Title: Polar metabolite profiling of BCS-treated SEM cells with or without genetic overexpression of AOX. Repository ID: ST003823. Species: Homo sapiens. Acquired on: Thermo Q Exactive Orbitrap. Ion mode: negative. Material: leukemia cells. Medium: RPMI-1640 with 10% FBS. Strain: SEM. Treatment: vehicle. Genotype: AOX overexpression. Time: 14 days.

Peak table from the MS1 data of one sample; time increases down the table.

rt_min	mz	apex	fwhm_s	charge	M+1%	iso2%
8.82	397.081	6.8e4	12	-	-	-
8.82	86.025	6.6e4	20	-	-	-
8.82	523.098	6.4e4	12	-	-	-
8.82	410.046	6.3e4	12	-	-	-
8.82	273.092	6.2e4	10	-	-	-
8.84	439.148	8.5e5	9	1	23	-
8.84	347.026	4.7e5	25	1	19	-
8.84	430.112	7.3e4	6	-	-	-
8.85	88.040	9.9e5	7	-	-	-
8.85	115.076	7.7e5	35	-	-	-
8.85	242.080	1.6e5	7	-	-	-
8.85	292.072	1.4e5	7	-	-	-
8.85	187.061	9.9e4	27	-	-	-
8.85	427.053	8.9e4	30	-	-	-
8.85	402.061	8.9e4	10	-	-	-
8.85	152.035	8.2e4	29	-	-	-
8.85	386.122	7.6e4	5	-	-	-
8.85	242.176	7.6e4	30	-	-	-
8.85	173.045	7.0e4	32	-	-	-
8.85	144.002	6.6e4	9	-	-	-
8.85	159.103	6.5e4	30	-	-	-
8.87	256.095	3.0e5	8	-	-	-
8.87	235.170	1.2e5	32	1	7	-
8.87	119.035	1.1e6	12	-	-	-
8.87	171.006	1.1e6	9	-	-	-
8.87	318.096	6.7e5	9	1	12	-
8.87	391.032	6.1e5	18	-	-	-
8.87	92.047	3.0e5	10	-	-	-
8.87	245.030	2.5e5	12	-	-	-
8.87	197.022	2.4e5	9	-	-	-
8.87	390.036	1.9e5	7	-	-	-
8.87	341.073	1.8e5	4	-	-	-
8.87	201.982	1.7e5	30	-	-	-
8.87	219.070	1.5e5	7	-	-	-
8.87	383.986	1.0e5	10	-	-	-
8.87	458.902	8.1e4	12	-	-	-
8.87	226.049	6.5e4	6	-	-	-
8.87	118.023	5.7e4	7	-	-	-
8.87	397.062	5.4e4	7	-	-	-
8.89	349.059	6.9e5	4	-	-	-
8.89	664.119	5.6e5	9	1	41	5
8.89	348.062	2.0e5	6	-	-	-
8.89	432.024	1.4e5	6	1	32	-
8.89	389.034	1.1e5	4	-	-	-
8.89	506.095	7.9e4	6	-	-	-
8.89	327.034	7.4e4	4	-	-	-
8.89	331.555	5.9e4	7	-	-	-
8.89	319.048	5.9e4	7	-	-	-
8.89	409.008	5.8e4	9	-	-	-
8.90	218.031	3.4e5	29	-	-	-
8.90	390.049	2.8e5	6	-	-	-
8.90	366.040	1.5e5	7	-	-	-
8.90	278.998	1.4e5	4	-	-	-
8.90	137.036	1.2e5	32	-	-	-
8.90	389.053	1.0e5	6	-	-	-
8.90	347.043	9.8e4	4	-	-	-
8.90	278.002	8.1e4	4	-	-	-
8.90	460.900	7.6e4	4	-	-	-
8.90	291.160	7.3e4	16	-	-	-
8.90	461.074	6.5e4	3	-	-	-
8.90	361.023	5.9e4	6	-	-	-
8.90	299.044	5.8e4	32	-	-	-
8.90	399.077	5.6e4	4	-	-	-
8.90	223.134	5.6e4	4	-	-	-
8.92	394.051	1.6e5	7	-	-	-
8.92	377.042	9.4e4	7	-	-	-
8.92	615.183	9.0e4	7	-	-	-
8.92	321.014	5.5e4	9	-	-	-
8.92	432.128	7.5e5	6	1	12	2
8.92	102.020	6.2e5	30	-	-	-
8.92	386.066	4.8e5	7	-	-	-
8.92	608.160	3.6e5	7	1	29	-
8.92	392.052	3.0e5	6	-	-	-
8.92	392.064	2.2e5	4	-	-	-
8.92	339.057	2.0e5	7	-	-	-
8.92	356.031	1.3e5	4	-	-	-
8.92	459.090	1.3e5	12	-	-	-
8.92	557.143	1.1e5	6	-	-	-
8.92	372.031	1.0e5	7	-	-	-
8.94	365.036	1.2e6	6	-	-	-
8.94	376.041	5.0e5	9	-	-	-
8.94	487.201	1.1e5	31	-	-	-
8.94	607.939	1.1e5	10	1	35	-
8.94	501.216	1.1e5	32	-	-	-
8.94	408.006	9.4e4	15	-	-	-
8.94	436.025	7.8e4	24	-	-	-
8.94	478.068	6.9e4	22	-	-	-
8.95	241.217	4.2e5	4	-	-	-
8.95	381.110	2.6e5	6	1	7	-
8.95	390.037	2.4e5	3	-	-	-
8.95	499.050	2.2e5	9	-	-	-
8.95	277.943	2.1e5	4	-	-	-
8.95	305.051	2.0e5	7	-	-	-
8.95	489.069	1.6e5	9	-	-	-
8.97	520.034	5.2e4	16	-	-	-
8.97	457.090	5.2e4	16	-	-	-
8.97	229.976	1.1e6	15	-	-	-
8.97	271.004	8.0e5	10	1	4	-
8.97	182.009	7.4e5	9	-	-	-
8.97	175.065	7.2e5	6	-	-	-
8.99	301.043	5.0e5	11	-	-	-
8.99	302.034	1.3e5	12	-	-	-
8.99	419.009	1.1e5	22	-	-	-
8.99	534.078	6.6e4	9	-	-	-
8.99	498.042	6.0e4	13	-	-	-
8.99	362.053	5.6e4	15	-	-	-
8.99	515.231	5.6e4	16	-	-	-
8.99	521.036	5.5e4	9	-	-	-
9.00	126.003	6.0e5	9	-	-	-
9.00	350.050	4.9e5	4	-	-	-
9.00	353.993	4.8e5	7	1	10	-
9.00	226.996	4.6e5	4	-	-	-
9.00	386.113	3.9e5	4	-	-	-
9.00	381.981	3.4e5	4	-	-	-
9.02	364.991	9.5e5	9	-	-	-
9.02	249.022	5.2e5	7	-	-	-
9.02	392.051	4.3e5	3	-	-	-
9.04	83.014	1.1e6	31	-	-	-
9.04	322.021	8.8e5	13	1	5	-
9.04	456.086	6.4e5	11	-	-	-
9.04	256.236	4.9e5	4	-	-	-
9.06	351.012	2.6e5	25	-	-	-
9.06	351.022	2.0e5	24	-	-	-
9.06	390.048	9.1e4	6	-	-	-
9.06	532.062	9.0e4	6	-	-	-
9.06	403.968	8.0e4	7	-	-	-
9.07	175.315	1.1e6	19	-	-	-
9.07	549.057	8.3e5	22	-	-	-
9.07	565.036	6.9e5	4	-	-	-
9.07	407.012	5.9e5	4	-	-	-
9.07	369.058	4.6e5	4	-	-	-
9.09	506.039	5.8e4	16	-	-	-
9.09	346.056	3.8e5	6	-	-	-
9.11	522.087	2.2e5	10	-	-	-
9.12	157.014	9.2e5	19	-	-	-
9.12	357.027	3.8e5	7	-	-	-
9.12	550.060	3.2e5	22	-	-	-
9.16	351.116	8.5e4	10	-	-	-
9.17	169.992	1.0e6	7	-	-	-
9.17	73.029	7.4e5	29	-	-	-
9.17	437.020	6.4e5	4	-	-	-
9.17	333.068	4.2e5	7	-	-	-
9.19	351.102	2.5e5	25	-	-	-
9.19	351.093	2.3e5	22	-	-	-
9.19	128.035	8.1e5	10	-	-	-
9.19	535.074	4.4e5	29	-	-	-
9.19	454.157	3.4e5	10	-	-	-
9.21	377.005	7.3e4	27	-	-	-
9.22	182.009	9.0e5	6	-	-	-
9.22	117.008	8.2e5	7	-	-	-
9.22	334.076	8.1e5	65	-	-	-
9.22	387.068	2.7e5	4	-	-	-
9.24	540.053	1.7e5	12	-	-	-
9.24	426.937	1.1e6	4	-	-	-
9.24	393.013	1.1e6	18	-	-	-
9.24	389.013	9.6e5	24	1	6	-
9.24	357.027	8.0e5	4	-	-	-
9.24	234.991	6.2e5	4	-	-	-
9.24	392.064	3.7e5	3	-	-	-
9.24	376.005	3.3e5	27	-	-	-
9.24	551.067	2.8e5	14	-	-	-
9.26	663.105	6.5e4	10	-	-	-
9.27	839.144	1.1e6	6	-	-	-
9.27	128.007	4.9e5	10	-	-	-
9.27	543.060	3.8e5	4	-	-	-
9.29	332.075	6.4e5	45	-	-	-
9.29	662.104	5.0e5	9	-	-	-
9.31	239.060	2.7e5	4	-	-	-
9.33	358.996	9.0e4	10	-	-	-
9.33	542.063	7.1e4	34	-	-	-
9.33	379.070	5.2e4	10	-	-	-
9.34	175.040	1.2e6	6	-	-	-
9.34	566.040	2.9e5	5	1	11	-
9.34	113.035	2.7e5	7	-	-	-
9.34	235.170	2.3e5	4	-	-	-
9.34	394.017	1.9e5	4	-	-	-
9.36	359.090	1.0e5	22	-	-	-
9.36	557.058	8.8e4	16	-	-	-
9.36	587.026	6.1e4	12	-	-	-
9.36	536.077	5.7e4	31	1	40	-
9.36	563.987	5.1e4	24	-	-	-
9.36	272.089	6.0e5	45	-	-	-
9.36	571.054	3.3e5	15	-	-	-
9.36	145.051	2.7e5	141	-	-	-
9.36	362.051	1.3e5	4	-	-	-
9.39	80.965	7.0e5	55	-	-	-
9.39	88.004	3.6e5	51	-	-	-
9.39	115.040	3.3e5	7	-	-	-
9.39	190.036	3.1e5	28	-	-	-
9.39	149.046	1.8e5	9	-	-	-
9.39	95.014	1.7e5	6	-	-	-
9.39	392.036	1.7e5	6	-	-	-
9.39	137.024	1.6e5	27	-	-	-
9.39	275.013	1.5e5	4	-	-	-
9.39	438.023	1.4e5	4	-	-	-
9.39	382.062	1.4e5	4	-	-	-
9.39	381.026	1.2e5	12	-	-	-
9.41	277.056	4.2e5	31	-	-	-
9.41	229.976	1.2e6	7	-	-	-
9.41	182.009	9.6e5	10	-	-	-
9.41	188.056	8.0e5	7	-	-	-
9.41	197.007	3.6e5	9	-	-	-
9.41	136.040	2.9e5	16	-	-	-
9.41	394.052	2.5e5	14	-	-	-
9.41	154.999	2.3e5	6	-	-	-
9.41	185.987	1.8e5	7	-	-	-
9.41	310.022	1.4e5	9	-	-	-
9.41	157.051	1.4e5	169	-	-	-
9.41	529.085	1.4e5	25	-	-	-
9.41	261.073	1.1e5	6	-	-	-
9.41	291.160	1.0e5	4	-	-	-
9.41	558.061	9.9e4	4	-	-	-
9.41	233.030	9.7e4	4	-	-	-
9.41	461.074	9.3e4	19	-	-	-
9.41	595.010	8.7e4	9	-	-	-
9.41	683.135	7.8e4	4	-	-	-
9.41	262.018	7.5e4	12	-	-	-
9.43	361.022	2.2e5	6	-	-	-
9.43	254.991	6.3e4	6	-	-	-
9.44	573.031	7.9e5	7	1	24	8
9.44	227.202	4.0e5	17	-	-	-
9.44	390.036	3.7e5	17	-	-	-
9.44	278.998	2.4e5	15	-	-	-
9.44	408.060	2.3e5	14	-	-	-
9.44	257.981	2.3e5	3	-	-	-
9.44	682.132	1.8e5	9	-	-	-
9.44	387.067	1.7e5	7	-	-	-
9.44	321.046	1.4e5	17	-	-	-
9.44	237.124	1.4e5	41	-	-	-
9.44	353.009	1.3e5	9	-	-	-
9.44	183.103	1.3e5	95	-	-	-
9.44	230.979	1.1e5	3	-	-	-
9.44	395.054	9.7e4	6	-	-	-
9.44	407.065	9.1e4	3	-	-	-
9.44	231.972	7.4e4	4	-	-	-
9.44	402.049	6.6e4	6	-	-	-
9.44	663.153	6.6e4	10	-	-	-
9.44	427.991	6.5e4	4	-	-	-
9.44	287.041	6.0e4	4	-	-	-
9.44	530.086	5.8e4	9	-	-	-
9.44	330.980	5.7e4	4	-	-	-
9.44	297.244	5.6e4	6	-	-	-
9.44	333.025	5.2e4	3	-	-	-
9.46	396.998	9.0e5	10	-	-	-
9.46	309.019	7.9e5	10	-	-	-
9.46	119.035	5.6e5	54	-	-	-
9.46	122.025	1.9e5	241	-	-	-
9.46	277.144	1.6e5	18	-	-	-
9.46	389.034	1.6e5	9	-	-	-
9.46	166.015	1.1e5	74	-	-	-
9.46	407.044	1.0e5	11	-	-	-
9.46	279.233	9.9e4	3	-	-	-
9.46	453.015	8.2e4	15	-	-	-
9.46	587.049	7.0e4	6	-	-	-
9.46	751.065	6.5e4	6	-	-	-
9.46	243.062	6.4e4	12	-	-	-
9.46	228.205	6.3e4	4	-	-	-
9.46	241.181	6.1e4	4	-	-	-
9.46	225.150	5.9e4	9	-	-	-
9.46	291.008	5.6e4	10	-	-	-
9.46	228.997	5.5e4	12	-	-	-
9.46	339.959	5.3e4	10	-	-	-
9.49	143.108	1.1e6	49	-	-	-
9.49	115.076	8.9e5	66	-	-	-
9.49	154.015	1.8e5	13	-	-	-
9.49	327.033	1.5e5	9	1	9	-
9.49	398.002	1.4e5	10	-	-	-
9.49	205.160	1.4e5	9	-	-	-
9.49	127.076	1.1e5	173	-	-	-
9.49	201.981	1.1e5	92	-	-	-
9.49	223.134	6.7e4	5	-	-	-
9.49	322.980	6.2e4	6	-	-	-
9.49	423.039	6.1e4	6	-	-	-
9.49	234.158	6.1e4	4	-	-	-
9.49	265.164	5.2e4	10	-	-	-
9.51	405.029	5.3e4	7	-	-	-
9.51	121.029	9.0e5	42	1	8	-
9.51	369.057	2.4e5	23	-	-	-
9.51	159.066	1.6e5	141	-	-	-
9.51	169.016	1.5e5	28	-	-	-
9.51	335.079	1.1e5	16	-	-	-
9.51	471.025	7.6e4	13	-	-	-
9.51	146.018	6.6e4	10	-	-	-
9.51	100.985	5.6e4	10	-	-	-
9.51	265.083	5.4e4	7	-	-	-
9.54	74.025	5.0e5	12	-	-	-
9.54	104.035	5.0e5	10	-	-	-
9.54	376.041	5.0e5	18	-	-	-
9.54	129.056	2.9e5	515	-	-	-
9.54	323.062	2.0e5	24	-	-	-
9.54	339.057	1.9e5	12	1	21	-
9.54	197.996	1.3e5	9	-	-	-
9.54	201.113	1.3e5	15	-	-	-
9.54	344.048	1.1e5	12	-	-	-
9.54	589.026	1.0e5	9	-	-	-
9.54	174.013	9.6e4	16	-	-	-
9.54	360.025	8.6e4	3	-	-	-
9.54	146.025	7.6e4	7	-	-	-
9.54	93.001	6.9e4	9	-	-	-
9.54	317.032	6.9e4	6	-	-	-
9.54	466.988	6.6e4	10	-	-	-
9.54	173.045	6.6e4	6	-	-	-
9.54	177.040	6.3e4	6	-	-	-
9.54	198.060	5.6e4	7	-	-	-
9.56	344.060	4.9e5	10	-	-	-
9.56	305.051	3.1e5	25	-	-	-
9.56	108.042	1.9e5	9	-	-	-
9.56	377.042	1.5e5	9	-	-	-
9.56	232.082	1.1e5	9	-	-	-
9.56	161.036	1.1e5	10	-	-	-
9.56	356.977	1.1e5	7	-	-	-
9.56	77.028	1.0e5	10	-	-	-
9.56	193.008	9.8e4	7	-	-	-
9.56	127.040	9.2e4	74	-	-	-
9.56	163.061	8.8e4	9	-	-	-
9.56	163.073	7.9e4	18	-	-	-
9.56	100.040	7.8e4	16	-	-	-
9.56	149.034	7.8e4	9	-	-	-
9.56	372.971	7.4e4	9	-	-	-
9.56	197.994	7.3e4	9	-	-	-
9.56	298.053	5.9e4	4	-	-	-
9.56	409.098	5.2e4	12	-	-	-
9.58	535.026	2.0e5	20	1	30	-
9.58	353.054	1.7e5	13	-	-	-
9.59	315.081	1.0e6	9	1	9	1
9.59	168.028	6.9e5	12	-	-	-
9.59	148.050	6.2e5	9	-	-	-
9.59	147.043	2.7e5	12	-	-	-
9.59	315.068	1.8e5	9	-	-	-
9.59	374.054	1.6e5	18	-	-	-
9.59	337.063	1.6e5	4	-	-	-
9.59	184.002	1.5e5	4	-	-	-
9.59	390.998	1.4e5	5	-	-	-
9.59	331.046	1.4e5	10	-	-	-
9.59	276.072	1.0e5	7	-	-	-
9.59	294.994	8.9e4	6	-	-	-
9.59	425.003	8.6e4	9	-	-	-
9.59	267.072	8.4e4	12	-	-	-
9.59	349.019	8.0e4	6	-	-	-
9.59	279.939	8.0e4	12	-	-	-
9.59	187.061	7.8e4	9	-	-	-
9.59	366.042	7.8e4	7	-	-	-
9.59	202.003	7.7e4	6	-	-	-
9.59	313.037	6.9e4	9	-	-	-
9.59	362.993	6.6e4	7	-	-	-
9.59	100.988	6.4e4	9	-	-	-
9.59	329.067	6.4e4	4	-	-	-
9.59	522.090	6.1e4	6	-	-	-
9.59	139.076	5.8e4	6	-	-	-
9.59	567.065	5.6e4	3	-	-	-
9.59	406.992	5.6e4	3	-	-	-
9.59	190.950	5.5e4	12	-	-	-
9.59	514.997	5.4e4	3	-	-	-
9.61	347.043	1.3e5	18	-	-	-
9.61	330.064	6.8e4	6	-	-	-
9.61	383.084	5.9e4	6	-	-	-
9.61	102.056	1.3e6	12	-	-	-
9.61	129.039	6.3e5	9	-	-	-
9.61	165.019	4.2e5	507	-	-	-
9.61	175.084	3.1e5	7	-	-	-
9.61	408.046	1.3e5	12	-	-	-
9.61	185.969	1.3e5	28	-	-	-
9.61	167.005	1.3e5	25	-	-	-
9.61	331.055	1.1e5	9	-	-	-
9.61	412.063	8.4e4	8	-	-	-
9.61	186.026	7.8e4	13	-	-	-
9.61	138.014	7.7e4	16	-	-	-
9.61	273.092	7.2e4	19	-	-	-
9.61	425.087	5.5e4	9	-	-	-
9.61	321.095	5.1e4	9	-	-	-
9.63	390.080	2.7e5	6	-	-	-
9.63	409.008	1.7e5	10	-	-	-
9.63	345.064	7.8e4	9	-	-	-
9.63	242.176	6.3e4	19	-	-	-
9.64	373.039	1.2e6	4	-	-	-
9.64	96.970	1.1e6	6	-	-	-
9.64	392.052	4.7e5	18	-	-	-
9.64	213.982	4.4e5	36	-	-	-
9.64	175.088	4.0e5	6	-	-	-
9.64	534.122	3.7e5	3	-	-	-
9.64	349.041	2.8e5	21	-	-	-
9.64	390.048	2.2e5	10	-	-	-
9.64	426.936	2.2e5	3	-	-	-
9.64	259.984	2.2e5	3	-	-	-
9.64	138.986	1.9e5	6	-	-	-
9.64	392.064	1.8e5	10	-	-	-
9.64	372.038	1.5e5	9	-	-	-
9.64	124.007	1.4e5	7	-	-	-
9.64	260.992	1.4e5	4	-	-	-
9.64	319.048	1.2e5	17	-	-	-
9.64	489.069	9.6e4	4	-	-	-
9.64	221.082	9.3e4	9	-	-	-
9.64	363.038	9.0e4	12	-	-	-
9.64	322.078	8.2e4	4	-	-	-
9.64	275.092	8.0e4	15	-	-	-
9.64	164.035	8.0e4	16	-	-	-
9.64	159.030	7.6e4	9	-	-	-
9.64	217.016	7.2e4	10	-	-	-
9.64	349.059	6.8e4	13	-	-	-
9.64	690.174	6.6e4	7	-	-	-
